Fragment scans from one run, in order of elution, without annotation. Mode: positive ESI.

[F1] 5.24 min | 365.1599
97.0652	1
113.0612	2
125.0568	2
139.0769	7
153.0550	35
154.0576	3
167.0705	52
168.0739	5
171.0656	100
172.0691	8
173.0686	1
195.1032	1
199.0969	34
200.1019	4
223.0977	2
332.0491	1
333.0494	1

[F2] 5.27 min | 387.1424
139.0783	9
149.1311	16
161.1353	5
167.0712	100
168.0728	5
175.0398	7
205.1968	5
221.0795	30
222.0830	5
249.1506	5
361.0575	12
387.1381	10

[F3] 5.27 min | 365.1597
139.0738	7
153.0546	20
155.0701	6
167.0706	100
168.0742	9
169.0835	4
171.0662	48
172.0648	3
179.0711	5
181.0850	4
181.1246	3
195.1006	11
199.0966	14
217.0836	2
223.0983	5
243.0694	3
317.1068	3
363.1363	5

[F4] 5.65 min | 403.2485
107.0853	4
113.0611	2
119.0851	2
121.0991	3
133.1041	3
135.1145	3
139.0755	7
145.1084	2
155.0675	5
161.1344	3
167.0710	100
168.0750	12
169.0784	3
181.0868	7
193.0847	3
201.1657	3
209.1197	3
235.0980	3
255.1728	2
327.1942	4
369.2480	3
401.1939	11

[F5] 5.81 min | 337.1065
111.0449	11
139.0708	5
141.0542	7
155.0707	100
156.0728	6
165.0201	5
167.0713	61
168.0744	6
171.0661	77
172.0692	8
183.0267	6
337.1063	14

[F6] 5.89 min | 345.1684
111.0452	1
113.0572	2
119.0835	2
121.0649	1
123.0809	2
133.1031	2
139.0756	13
155.0695	4
167.0708	100
168.0732	10
179.1059	1
180.1120	1
181.0851	1
193.0879	1
207.1371	1
223.1337	2
233.1168	2
301.1710	1
327.2014	2
345.1677	54

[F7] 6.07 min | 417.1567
139.0739	7
155.0732	9
156.0807	4
167.0415	5
167.0717	100
168.0753	11
181.0524	7
181.0877	16
209.0484	5
217.0488	7
233.0788	5
235.0965	5
251.0936	27
252.0969	4
415.2083	18

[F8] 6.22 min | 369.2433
105.0697	3
107.0850	3
119.0856	3
139.0762	17
155.0704	9
161.1346	3
167.0710	100
168.0753	15
181.0871	5
195.1033	18
208.0889	3
215.1821	3
223.0688	4
223.0965	17
253.1473	5
349.1711	3

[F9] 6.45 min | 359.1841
125.0614	4
131.0024	7
149.0111	6
157.0993	3
167.0248	4
167.0699	12
179.0235	3
179.1097	6
181.0532	7
193.0517	7
193.1180	3
194.1317	15
195.1402	5
249.1136	4
311.0649	4
318.1806	3
335.1887	3
359.1827	100

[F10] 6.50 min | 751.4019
249.1483	1
301.1038	3
359.1833	37
360.1864	11
361.1942	2
365.1381	1
411.2519	3
412.2559	3
415.2103	100
416.2126	25
417.2170	4

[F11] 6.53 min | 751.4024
301.1057	2
359.1836	48
360.1865	18
361.1918	3
411.2514	22
412.2554	20
413.2563	4
415.2097	100
416.2122	23
417.2186	5

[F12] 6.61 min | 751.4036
249.1467	2
275.1267	2
301.1035	2
359.1840	60
360.1874	16
361.1905	2
373.1993	2
411.2533	3
412.2566	3
413.2563	1
415.2097	100
416.2127	26
417.2177	4

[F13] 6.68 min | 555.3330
123.1176	3
135.1186	2
149.1329	4
155.0720	4
161.1328	3
167.0705	100
168.0746	11
169.0803	2
203.1799	2
205.1968	6
206.2002	1
217.1953	3
221.0446	2
223.1340	2
235.1323	3
237.1478	2
247.1328	1
249.1475	2
263.1669	1
267.0514	3
289.1817	2
329.2089	2
369.2426	2
371.2585	16
372.2624	5
383.2589	3
537.3219	5
538.3279	2

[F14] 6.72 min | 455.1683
167.0709	47
175.0383	13
181.0536	10
181.0871	42
183.0316	8
193.0487	25
195.1018	8
207.0626	62
208.0674	8
209.1190	23
223.1285	9
237.1118	55
238.1138	12
251.1635	11
271.0938	56
272.0976	8
275.1234	16
286.0769	8
287.0849	12
289.1063	10
301.1037	9
323.1857	100
324.1892	18
389.2329	39
390.2342	22
415.2118	52
416.2176	13
455.1668	50

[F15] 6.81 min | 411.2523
167.0705	3
168.0754	1
181.0850	6
182.0889	4
183.0981	2
189.0533	13
195.1069	2
209.1157	2
209.1501	2
210.1203	3
245.1893	2
275.1246	7
301.1090	3
373.1974	11
390.2332	2
391.2423	1
393.2406	2
409.2342	2
411.2518	100

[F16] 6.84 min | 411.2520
167.0696	9
169.0878	5
181.0851	22
182.0926	15
189.0516	11
195.0998	11
196.1051	7
209.1186	9
209.1514	6
210.1201	19
238.1164	8
247.1322	6
275.1257	25
301.1094	15
373.1989	53
390.2380	8
409.2301	10
411.2508	100

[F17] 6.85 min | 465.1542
135.0807	1
155.0714	4
167.0699	7
169.0874	6
181.0870	11
182.0891	2
205.0857	3
217.0855	4
223.0993	4
224.1028	1
233.0814	1
235.0964	2
254.0555	1
263.0913	2
269.0445	1
270.0525	18
271.0572	3
279.0868	4
282.0534	1
285.0762	100
286.0796	18
287.0807	2
297.0762	73
298.0791	15
299.0805	2
309.1003	4
365.0649	3
465.1559	15

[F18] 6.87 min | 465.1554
135.0824	1
155.0729	2
167.0708	5
169.0861	5
181.0863	13
182.0891	1
205.0856	3
217.0838	2
223.0957	3
235.0971	2
254.0588	2
263.0902	2
269.0464	1
270.0518	18
271.0551	2
279.0883	2
282.0539	2
285.0763	100
286.0798	21
287.0817	2
297.0767	74
298.0808	14
299.0843	2
309.0974	3
365.0667	2
366.0713	1
465.1553	11

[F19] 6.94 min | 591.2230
155.0710	3
167.0707	20
168.0755	2
195.1010	2
209.0821	3
221.0809	7
233.1199	2
251.1278	5
252.1339	2
285.0782	6
295.1504	2
297.0767	100
298.0797	21
299.0877	2
307.1558	2
311.0893	4
339.0905	5
351.1227	26
352.1270	7
363.1234	3
407.1497	32
408.1536	10
409.1546	2
425.1629	2
505.1505	22
506.1551	9
517.1857	5
591.2228	3

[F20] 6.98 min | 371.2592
121.1023	2
123.1164	3
139.0743	12
147.1150	2
149.1314	4
151.0748	1
153.0486	2
155.0721	3
161.1341	2
167.0712	100
168.0730	7
181.0821	2
193.0903	1
203.1801	3
205.1954	3
207.1395	2
208.1462	3
209.1562	2
235.1270	2
249.1506	2
327.1999	1
369.2520	2
371.2564	1

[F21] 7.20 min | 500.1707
155.0710	100
156.0746	10
167.0710	18
168.0730	2
207.0599	6
211.0270	3
229.0394	5
247.0496	6
257.0756	2
266.0824	21
275.0874	10
289.1120	7
307.1221	6
321.1340	13
322.1371	3
333.1014	4
340.1084	17
341.1111	3
349.1134	2
351.1117	8
352.1147	2
365.0926	10
366.0978	2
377.0908	5
395.1022	21
396.1067	5
413.1127	9
414.1187	2

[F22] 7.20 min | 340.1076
133.0330	4
155.0710	54
156.0741	4
160.0403	4
167.0705	13
176.0619	6
177.0523	76
185.0649	10
189.0510	5
192.0539	6
195.0623	5
198.0555	20
201.0592	9
203.0594	6
207.0603	100
208.0594	3
211.0270	5
216.0628	3
229.0395	11
244.0852	7
247.0517	11
257.0715	5
266.0811	45
275.0863	20
277.0769	3
289.1123	9
307.1200	7
340.1073	6

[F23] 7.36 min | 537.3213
123.1172	4
135.1164	2
139.0759	3
149.1333	9
155.0722	3
167.0709	100
168.0735	10
169.0813	1
205.1954	7
209.1192	3
217.1945	3
223.1327	3
235.1340	3
243.0669	2
249.1467	4
263.1679	2
275.0927	3
301.1784	1
317.1015	14
318.1065	1
371.2585	15
372.2627	5
373.1662	1
373.2691	1
537.3198	3

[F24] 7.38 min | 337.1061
109.0610	9
125.0244	6
139.0747	12
155.0717	100
156.0722	9
167.0706	49
169.0864	79
170.0888	11
181.0852	21
195.0998	16
223.0968	5
253.1480	7
337.1064	17

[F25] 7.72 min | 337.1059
127.0757	8
135.0772	5
139.0740	10
155.0704	87
167.0711	38
169.0873	100
170.0862	6
181.0862	26
182.0911	5
206.0346	6
225.0618	6
297.0415	5
337.1045	14

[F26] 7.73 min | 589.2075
131.0489	3
153.0166	3
155.0706	11
165.0186	11
167.0707	28
168.0748	4
177.0197	8
183.0310	3
193.0486	2
195.0287	6
257.0815	100
258.0850	17
259.0912	2
269.0813	70
270.0850	13
281.0814	73
282.0851	15
283.0915	1
305.1027	3
319.0812	3
331.0837	3
405.1360	2
423.1456	30
424.1467	7
435.1443	41
436.1471	13
437.1473	2
589.2013	3

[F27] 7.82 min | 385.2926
139.0767	6
167.0684	37
168.0742	5
181.0832	10
324.3264	4
385.2932	100

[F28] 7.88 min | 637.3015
139.0379	5
155.0707	46
156.0726	5
167.0718	100
168.0741	11
169.0499	5
181.0511	48
182.0529	5
193.0507	6
195.0677	6
223.1353	5
235.1338	8
275.1643	5
291.1975	35
292.1972	9
303.1976	8
305.1032	11
305.1763	17
317.1757	20
318.1761	7
347.1133	31
348.1159	8
429.2273	12
430.2285	7
441.2289	10
471.2396	19
472.2488	5
483.2381	13

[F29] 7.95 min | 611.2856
139.0392	8
155.0706	48
167.0707	51
169.0859	6
181.0849	7
205.0867	6
209.0812	7
223.0973	35
223.1334	67
224.1366	11
235.1336	20
237.1487	6
279.1603	6
291.1607	14
305.1025	24
361.1655	100
362.1684	24
373.1657	25
374.1686	6
375.1459	6
375.1779	7
389.1601	66
390.1636	17
445.2226	31
446.2269	9
457.2228	33
458.2270	10
611.2844	6

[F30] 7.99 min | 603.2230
153.0201	3
155.0717	10
165.0184	13
167.0705	22
169.0867	5
177.0197	9
181.0857	14
193.0475	4
195.0296	8
257.0808	100
258.0852	21
269.0818	68
270.0852	14
271.0617	3
281.0810	69
282.0859	18
295.0635	4
375.1388	3
417.2246	4
423.1452	18
424.1492	7
435.1433	24
436.1487	7
437.1566	15
438.1651	4
449.1608	28
450.1613	3
603.2292	3

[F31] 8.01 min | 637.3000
155.0707	40
167.0708	100
168.0745	9
169.0495	6
181.0501	59
193.0504	8
195.0652	6
223.1331	6
235.1329	5
291.1962	58
292.1988	10
303.1970	14
305.1031	11
305.1753	30
306.1790	7
317.1754	38
318.1800	8
335.1137	7
347.1135	75
348.1169	15
429.2284	23
430.2313	7
441.2283	7
471.2387	58
472.2424	20
483.2396	35
484.2407	11
637.3009	25

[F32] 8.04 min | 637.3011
155.0710	39
167.0709	100
168.0745	10
169.0500	6
181.0502	58
182.0538	5
193.0501	8
195.0660	7
223.1339	6
291.1962	51
292.1994	11
303.1957	13
305.1031	10
305.1757	27
306.1792	6
317.1755	35
318.1781	7
335.1124	6
347.1133	69
348.1170	15
429.2283	20
430.2318	7
441.2273	6
471.2388	49
472.2419	15
483.2386	28
484.2419	8
637.3015	18

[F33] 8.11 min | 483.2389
135.1154	5
155.0698	12
167.0689	12
169.0858	3
181.0503	26
181.0877	8
182.0554	5
185.0446	5
193.0506	8
194.0552	5
207.0686	4
209.0795	3
219.0644	6
221.0810	34
222.0872	5
231.0670	6
233.0851	4
247.0961	11
275.0946	5
303.1596	47
304.1656	8
315.0861	6
315.1596	100
316.1635	19
317.0987	4
327.0891	7
359.1182	3
483.2443	5

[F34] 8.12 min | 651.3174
139.0407	20
155.0710	42
167.0718	100
168.0764	11
169.0858	27
181.0503	71
181.0872	34
193.0509	18
223.1342	15
275.1641	13
291.1955	43
305.1034	41
305.1768	30
317.0992	23
317.1765	34
319.1171	16
337.1042	23
347.1117	16
361.1300	54
362.1327	14
429.2243	17
441.2253	21
471.1665	17
471.2337	24
483.2395	19
484.2400	10
485.1762	19
485.2554	11

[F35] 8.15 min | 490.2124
155.0717	28
156.0747	3
167.0703	23
177.0513	4
181.0498	15
182.0520	4
193.0489	3
209.0289	5
255.0199	6
271.0549	4
273.0273	7
279.0700	2
283.0552	19
292.0598	4
327.1568	13
347.1164	4
361.1324	4
366.0887	6
369.0886	2
373.1360	6
403.0712	10
417.0515	4
421.0792	13
422.0856	4
429.0485	5
453.2552	3
487.3599	100
488.3677	40

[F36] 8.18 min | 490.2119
155.0705	19
156.0735	2
167.0711	12
169.0511	4
177.0525	4
181.0498	10
185.0423	2
203.0323	2
223.0975	2
235.0959	2
255.0196	3
271.0551	2
271.0992	4
273.0273	4
283.0569	9
292.0591	2
315.0891	7
327.0865	10
327.1555	8
347.1134	2
361.1320	2
366.0838	3
373.1357	4
391.1449	3
403.0704	7
421.0802	7
487.3617	100
488.3646	40

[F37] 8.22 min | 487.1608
139.0389	5
141.0554	51
142.0568	8
153.0562	28
155.0701	91
163.0403	6
167.0711	50
168.0716	7
169.0500	100
170.0533	6
181.0499	81
182.0541	13
193.0483	14
235.0979	7
255.0203	6
273.0271	6
279.0898	6
283.0543	15
303.1595	7
315.1598	9
321.0989	11
333.0986	28
334.1023	6
335.1129	12
347.1120	26
348.1133	6
403.0742	9
421.0825	9

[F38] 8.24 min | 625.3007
155.0705	6
167.0712	8
169.0866	5
181.0866	8
195.1019	3
223.0971	8
223.1336	9
237.1494	8
249.1490	3
291.1602	3
319.1179	3
361.1665	11
362.1697	2
373.1655	3
375.1812	9
389.1601	7
403.1747	7
445.2224	5
455.9877	3
457.2233	5
459.2374	4
471.2382	4
475.9939	3
477.9892	5
540.0074	12
558.0176	4
622.0291	100
623.0322	26

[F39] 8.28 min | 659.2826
203.0311	1
313.1778	3
314.1813	1
327.1585	15
328.1585	3
339.1545	2
369.0940	2
493.2204	100
494.2235	30
495.2256	5
505.2212	16
506.2238	5
507.2256	1
659.2822	29

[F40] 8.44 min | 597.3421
123.1169	6
139.0395	3
149.1339	7
155.0704	33
156.0765	4
167.0711	27
168.0748	4
181.0851	4
191.0714	22
195.0659	5
203.0706	9
205.1959	6
209.0816	100
210.0845	17
217.1960	6
221.0810	15
223.0956	14
245.0751	4
305.1012	13
373.1747	5
375.1455	66
376.1487	14
413.2737	8
417.2226	5
425.2703	19
426.2708	5
443.2771	6
579.3225	5

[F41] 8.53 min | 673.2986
135.1165	1
155.0679	2
167.0699	2
181.0549	2
191.0659	2
203.0320	2
223.1015	2
313.1786	5
317.1902	1
327.1574	23
328.1602	6
339.1615	4
369.0810	2
383.1117	3
493.1177	1
493.2203	100
494.2245	37
495.2234	4
505.2144	14
506.2218	3
507.1375	1
507.2355	82
508.2394	24
509.2342	6
519.2352	13
520.2360	3
521.2481	2
673.2991	59

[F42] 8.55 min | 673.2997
155.0700	2
167.0702	4
169.0862	1
181.0505	1
203.0349	2
313.1822	4
314.1822	1
327.1585	30
328.1610	4
339.1573	2
369.0897	4
379.2440	2
383.1037	2
493.2200	100
494.2258	33
495.2285	6
496.2328	1
505.2187	13
506.2290	6
507.2345	36
508.2406	12
509.2449	4
519.2360	8
521.2583	2
673.2993	49

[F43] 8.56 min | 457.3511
127.0766	1
167.0358	1
167.0705	4
181.0863	1
193.0888	3
194.0909	1
205.0825	1
223.0925	1
229.0851	1
231.0293	1
233.0784	1
243.0643	3
244.0648	1
247.0978	3
248.1010	1
257.0838	1
261.0729	1
261.1142	3
271.0960	1
275.0912	1
276.0948	1
289.1077	5
290.1149	1
313.1078	2
331.1197	33
332.1216	5
333.1241	2
457.3510	100

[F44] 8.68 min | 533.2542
105.0337	3
155.0710	88
156.0739	7
165.0192	30
166.0233	3
167.0701	12
177.0195	10
177.0508	2
183.0303	7
190.0598	3
195.0302	13
233.0439	2
234.0522	2
243.0659	100
244.0692	17
245.0710	2
246.0509	2
255.0662	39
256.0695	9
257.0803	4
367.1920	12
368.1973	4
379.1932	9
380.1946	2
400.1139	5
409.1293	26
410.1326	6
519.2391	4

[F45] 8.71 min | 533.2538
155.0710	100
156.0749	7
165.0183	19
167.0722	29
168.0725	4
177.0188	11
183.0320	5
190.0599	4
195.0308	11
211.0613	10
212.0655	5
223.0645	4
233.0393	6
243.0666	77
244.0687	11
246.0532	5
255.0650	38
256.0692	5
257.0755	5
331.0825	4
367.1889	8
377.1246	7
378.1324	6
379.1917	5
400.1143	10
409.1269	21
410.1360	5
519.2353	7

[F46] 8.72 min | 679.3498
139.0388	21
155.0709	44
167.0710	100
168.0747	9
181.0879	12
205.0872	7
209.0813	12
223.0980	31
263.1665	14
275.1619	14
291.1959	52
292.1992	11
303.1979	24
304.1993	7
305.1031	54
306.1072	13
347.2209	14
359.2235	19
389.1590	42
390.1678	15
429.2268	56
430.2338	20
441.2272	43
442.2278	11
513.2841	25
514.2870	9
525.2853	16
595.2932	9

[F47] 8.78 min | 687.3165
167.0715	5
177.0581	6
223.0992	9
327.1555	29
327.1996	5
328.1589	10
355.1895	9
357.0954	7
389.1467	7
397.1313	5
493.2221	100
494.2233	38
495.2324	5
505.2163	15
506.2213	7
507.2364	66
508.2393	19
519.2368	15
521.2505	92
522.2533	38
523.2634	8
524.2738	6
533.2511	11
534.2535	7
687.3145	82

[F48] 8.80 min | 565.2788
155.0721	7
167.0710	8
177.0533	8
181.0521	9
181.0862	3
193.0513	7
205.0492	3
207.0628	35
208.0695	7
217.0858	4
223.0968	4
225.0754	3
235.0987	7
249.1134	4
257.0783	7
282.2829	3
343.1146	5
344.1183	3
347.1114	5
381.2048	100
382.2101	28
383.1795	4
385.2748	3
441.1487	4
445.1883	4
467.3773	3
563.2584	4
565.2773	59

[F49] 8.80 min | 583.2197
149.1350	2
155.0708	100
156.0755	9
163.0397	2
167.0700	21
168.0726	2
169.0509	50
170.0540	5
175.0415	2
181.0505	69
181.0831	2
182.0542	9
193.0502	59
194.0522	6
249.1135	33
250.1164	5
305.1043	4
306.1094	2
335.1129	20
336.1166	6
347.1134	93
348.1154	20
361.1204	2
373.0948	4
374.0948	2
415.2089	5
416.2045	2
581.2819	4

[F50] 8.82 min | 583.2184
139.0379	2
155.0707	100
156.0748	8
157.0761	1
163.0396	4
167.0712	27
168.0726	2
169.0505	48
170.0538	4
175.0413	2
181.0502	63
182.0541	7
193.0502	48
194.0539	5
235.0978	1
237.1167	2
249.1127	35
250.1165	7
305.1035	5
335.1137	26
336.1175	5
347.0285	2
347.1130	88
348.1165	19
349.1223	3
361.0932	2
373.0921	4
415.2074	2

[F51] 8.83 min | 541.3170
155.0708	100
156.0746	9
167.0705	16
168.0764	2
169.0842	6
181.0516	4
181.0853	5
182.0927	2
203.0715	2
203.1790	4
205.0856	4
209.0841	2
217.0859	9
221.0823	6
223.0955	7
235.0979	11
237.1121	4
263.1328	2
277.1437	2
317.1034	2
321.1347	45
322.1367	10
339.1992	2
345.2090	8
357.2135	3
359.2235	3
363.2189	2
375.2166	2

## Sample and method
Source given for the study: food metagenome
Acquired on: maXis
Food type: Curry_plant
Material: curry plant
Extract: ethanol
Setting: food
Method: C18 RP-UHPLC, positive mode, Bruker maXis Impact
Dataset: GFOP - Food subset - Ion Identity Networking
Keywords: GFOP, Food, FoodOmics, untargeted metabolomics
